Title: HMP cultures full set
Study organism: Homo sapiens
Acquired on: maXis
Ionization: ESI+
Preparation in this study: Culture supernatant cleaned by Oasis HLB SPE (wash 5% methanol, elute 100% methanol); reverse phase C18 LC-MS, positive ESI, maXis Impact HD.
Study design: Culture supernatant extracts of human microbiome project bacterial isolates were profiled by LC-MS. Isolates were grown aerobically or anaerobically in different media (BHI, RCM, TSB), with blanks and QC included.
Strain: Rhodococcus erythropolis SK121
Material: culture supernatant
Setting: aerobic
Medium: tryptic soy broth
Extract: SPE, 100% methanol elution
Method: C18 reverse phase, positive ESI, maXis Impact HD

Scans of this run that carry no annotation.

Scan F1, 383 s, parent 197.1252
80.943:9 99.057:6 110.053:7 120.074:22 121.079:7 147.113:8 152.107:12 153.038:7 190.986:10 197.127:100

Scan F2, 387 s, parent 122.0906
75.940:11 79.057:15 105.039:15 105.066:100 110.008:11 116.063:8 122.090:40

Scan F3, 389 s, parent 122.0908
79.048:7 105.029:5 105.064:100 106.066:7 119.021:11 122.089:32

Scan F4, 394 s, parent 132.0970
86.090:100 87.097:29 93.945:11 97.003:32 98.003:13 105.027:8 114.951:12 115.952:12 116.065:13

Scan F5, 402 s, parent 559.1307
224.087:3 225.039:9 229.015:3 252.843:2 288.003:2 303.052:2 372.097:2 373.106:3 377.161:2 559.133:100

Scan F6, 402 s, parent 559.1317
224.063:3 225.043:5 227.040:2 299.066:2 301.064:2 355.081:3 357.060:2 360.196:2 373.119:2 559.131:100

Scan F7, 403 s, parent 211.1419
86.090:13 98.053:12 138.121:6 143.120:4 151.138:4 172.983:5 183.144:7 193.127:5 205.127:4 211.141:100

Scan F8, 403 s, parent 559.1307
224.073:6 225.044:10 256.045:7 285.012:10 286.838:7 360.197:11 361.197:10 541.143:7 545.194:7 559.131:100

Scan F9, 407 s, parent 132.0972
85.923:8 86.088:100 87.088:10 92.939:7 98.002:12 107.012:10 120.011:10 120.020:12 120.979:8 132.099:33

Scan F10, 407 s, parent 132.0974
86.006:9 86.089:100 87.086:8 90.047:11 97.004:16 106.011:10 115.962:16 116.048:6 116.067:9 132.100:52

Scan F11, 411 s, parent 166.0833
84.949:26 93.063:10 120.074:100 124.084:13 131.044:10 137.110:21 143.994:10 148.084:10 149.058:9 150.056:11

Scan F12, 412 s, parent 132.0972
86.089:100 87.991:10 97.004:9 101.005:13 103.044:9 106.012:8 111.014:10 115.013:8 115.959:15 132.097:30

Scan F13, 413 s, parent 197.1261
98.052:17 118.059:7 124.107:24 126.039:6 141.133:5 154.071:13 170.121:8 187.107:6 197.125:100

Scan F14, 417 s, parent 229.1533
86.088:9 115.087:12 116.946:29 119.960:10 122.077:9 130.984:10 167.081:11 176.978:7 183.137:7 229.152:100

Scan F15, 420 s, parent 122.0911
105.063:100 106.069:25 122.091:27

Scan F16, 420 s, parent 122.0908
94.892:6 105.065:100 106.066:15 122.093:31

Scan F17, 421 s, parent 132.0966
86.090:100 97.001:4 98.000:8 104.053:5 107.009:6 111.016:14 115.958:6 120.023:5 132.098:9

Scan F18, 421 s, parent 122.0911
75.054:11 76.059:11 105.064:100 106.069:8 122.090:34

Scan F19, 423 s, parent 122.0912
79.047:12 105.064:100 107.006:8 118.961:5 122.090:24

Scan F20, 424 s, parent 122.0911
79.056:5 103.046:6 105.064:100 106.071:8 107.006:7 118.979:6 122.089:34

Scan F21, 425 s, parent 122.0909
78.022:12 94.061:8 98.001:12 105.063:100 122.089:13

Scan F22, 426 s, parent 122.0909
105.064:100 112.011:5 122.094:13

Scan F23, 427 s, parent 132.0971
86.089:100 87.093:13 87.994:13 96.865:10 97.002:37 98.000:11 100.004:10 106.008:17 110.010:12 132.098:36

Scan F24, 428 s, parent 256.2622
83.082:100 84.081:68 86.092:94 130.059:100 141.061:62 147.069:56 232.930:74 237.212:50 244.104:50 251.899:62

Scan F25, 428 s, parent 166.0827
120.075:100 121.078:8 124.079:17 149.053:12 166.082:48

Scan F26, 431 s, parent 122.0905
79.045:6 94.937:8 105.062:100 107.009:7 114.973:8 122.090:38

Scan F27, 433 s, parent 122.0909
91.045:10 94.493:13 105.063:100 122.089:29

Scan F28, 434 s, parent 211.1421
86.071:6 86.089:12 96.072:4 98.057:4 114.083:4 115.090:5 137.077:6 154.071:4 169.065:4 211.141:100

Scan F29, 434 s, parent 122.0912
105.063:100 115.506:5 122.091:34

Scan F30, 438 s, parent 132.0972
86.089:100 87.088:5 87.998:8 98.001:8 106.007:7 109.020:10 112.009:11 116.064:24 120.017:6 132.098:16
